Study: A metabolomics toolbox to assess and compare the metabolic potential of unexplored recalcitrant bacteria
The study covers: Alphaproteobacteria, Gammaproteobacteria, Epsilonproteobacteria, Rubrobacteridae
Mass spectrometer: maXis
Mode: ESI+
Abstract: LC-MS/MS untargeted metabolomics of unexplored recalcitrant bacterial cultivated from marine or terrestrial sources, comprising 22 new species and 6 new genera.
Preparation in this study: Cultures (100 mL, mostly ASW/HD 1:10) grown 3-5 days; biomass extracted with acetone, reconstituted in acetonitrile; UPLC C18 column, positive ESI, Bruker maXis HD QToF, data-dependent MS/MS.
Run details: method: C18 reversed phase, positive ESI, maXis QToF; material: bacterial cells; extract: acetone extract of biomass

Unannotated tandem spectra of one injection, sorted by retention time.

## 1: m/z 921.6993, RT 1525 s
639.4421 : 6
921.6985 : 1000

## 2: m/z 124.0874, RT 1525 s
62.9288 : 76
64.9269 : 71
77.0386 : 26
79.0545 : 25
82.0650 : 13
83.0603 : 55
106.0647 : 38
107.0726 : 19
121.0883 : 13
121.9660 : 21
122.0964 : 336
124.0869 : 1000

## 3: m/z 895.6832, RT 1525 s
893.6443 : 16
895.6818 : 1000

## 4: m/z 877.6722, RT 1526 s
877.6719 : 1000

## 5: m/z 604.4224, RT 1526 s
309.2797 : 6
604.4222 : 1000

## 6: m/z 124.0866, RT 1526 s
62.9286 : 73
64.9267 : 72
77.0381 : 17
79.0540 : 21
82.0647 : 16
83.0605 : 53
103.9553 : 14
105.0455 : 15
106.0654 : 40
107.0715 : 23
121.9659 : 19
122.0964 : 424
124.0868 : 1000

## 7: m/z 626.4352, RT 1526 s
309.2785 : 7
591.4144 : 11
591.9161 : 10
592.4200 : 6
626.4354 : 1000

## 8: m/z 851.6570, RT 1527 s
226.9517 : 8
851.6561 : 1000

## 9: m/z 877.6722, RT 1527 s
877.6721 : 1000

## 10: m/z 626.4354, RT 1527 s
309.2786 : 8
591.4147 : 8
591.9167 : 6
626.4355 : 1000

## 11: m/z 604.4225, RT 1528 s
309.2801 : 7
604.4225 : 1000

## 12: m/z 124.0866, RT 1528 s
62.9287 : 63
64.9266 : 86
77.0384 : 31
79.0537 : 38
83.0599 : 55
106.0653 : 34
107.0725 : 19
121.0890 : 12
121.9666 : 22
122.0964 : 446
124.0869 : 1000

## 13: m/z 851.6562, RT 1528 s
265.9622 : 7
626.4368 : 12
851.6571 : 1000

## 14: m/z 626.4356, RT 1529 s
309.2794 : 9
626.4354 : 1000

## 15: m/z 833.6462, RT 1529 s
226.9510 : 22
626.4373 : 12
626.9381 : 20
627.4394 : 12
833.6467 : 1000

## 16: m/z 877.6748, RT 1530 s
226.9511 : 5
877.6720 : 1000

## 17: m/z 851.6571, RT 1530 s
226.9512 : 21
265.9631 : 19
626.4345 : 11
626.9385 : 17
851.6565 : 1000

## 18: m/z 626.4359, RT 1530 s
309.2791 : 11
626.4350 : 1000

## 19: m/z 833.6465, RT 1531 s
90.9765 : 6
226.9514 : 13
626.4340 : 7
626.9367 : 13
627.4386 : 10
833.6446 : 1000

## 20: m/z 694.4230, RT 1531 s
626.4352 : 1000
626.9370 : 702
627.4384 : 258
627.9396 : 86
628.4421 : 25
629.4483 : 22

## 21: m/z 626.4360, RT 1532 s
309.2793 : 11
626.4354 : 1000

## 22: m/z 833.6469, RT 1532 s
226.9513 : 11
626.4360 : 6
626.9349 : 9
833.6456 : 1000

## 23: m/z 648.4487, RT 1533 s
309.2780 : 18
310.2831 : 6
613.4280 : 54
613.9291 : 38
614.4307 : 18
648.4482 : 1000

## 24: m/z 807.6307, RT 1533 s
81.0697 : 14
226.9508 : 19
626.4356 : 18
649.4534 : 12
805.6655 : 50
807.6303 : 1000

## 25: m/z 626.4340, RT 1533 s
309.2790 : 14
626.4356 : 1000

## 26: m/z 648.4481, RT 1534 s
309.2785 : 17
613.4277 : 26
613.9294 : 19
614.4302 : 8
648.4484 : 1000

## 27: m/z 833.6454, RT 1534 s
226.9511 : 8
626.9356 : 10
627.4356 : 6
833.6452 : 1000

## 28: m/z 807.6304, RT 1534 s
81.0693 : 20
226.9515 : 12
626.9363 : 13
648.4468 : 15
648.9503 : 20
649.4485 : 15
805.6655 : 54
807.6294 : 1000

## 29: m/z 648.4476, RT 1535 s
309.2790 : 20
310.2824 : 6
613.4268 : 10
613.9285 : 9
648.4478 : 1000

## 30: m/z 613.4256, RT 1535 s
309.2794 : 27
613.4272 : 1000

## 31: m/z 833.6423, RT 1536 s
90.9766 : 6
226.9516 : 8
265.9632 : 5
626.9390 : 8
648.4462 : 19
648.9503 : 12
833.6451 : 1000

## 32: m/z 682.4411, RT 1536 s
613.4276 : 66
613.9266 : 42
648.4485 : 1000
648.9492 : 771
649.4517 : 316
649.9524 : 102
650.4554 : 22

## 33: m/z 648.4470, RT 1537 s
309.2787 : 26
310.2820 : 8
648.4472 : 1000

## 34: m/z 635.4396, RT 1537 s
90.9762 : 6
226.9506 : 12
283.2635 : 9
309.2784 : 78
310.2815 : 14
604.4203 : 7
633.4548 : 17
635.4396 : 1000

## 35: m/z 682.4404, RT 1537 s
613.4272 : 29
613.9272 : 24
648.4476 : 1000
648.9495 : 758
649.4507 : 300
649.9532 : 102
650.4531 : 24

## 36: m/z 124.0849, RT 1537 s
62.9285 : 55
64.9270 : 76
77.0382 : 26
79.0539 : 29
82.0646 : 22
83.0603 : 65
106.0651 : 39
107.0729 : 26
120.0800 : 11
121.0883 : 14
121.9660 : 21
122.0963 : 504
124.0868 : 1000

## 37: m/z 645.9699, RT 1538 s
67.0537 : 31
69.0694 : 41
81.0694 : 39
83.0847 : 40
93.0698 : 31
95.0851 : 43
109.1009 : 23
135.1161 : 22
265.2520 : 72
271.1508 : 50
309.2783 : 1000
310.2818 : 193
311.2853 : 30
551.3917 : 28
567.3865 : 24
611.4139 : 21
613.4278 : 38
639.4446 : 23

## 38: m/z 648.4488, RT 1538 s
309.2788 : 29
310.2815 : 9
648.4481 : 1000

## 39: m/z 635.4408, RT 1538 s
226.9514 : 8
283.2625 : 12
309.2786 : 57
310.2816 : 12
633.4531 : 9
635.4398 : 1000

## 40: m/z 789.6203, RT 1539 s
635.4410 : 22
635.9427 : 11
648.4476 : 23
648.9515 : 18
649.4531 : 6
789.6191 : 1000
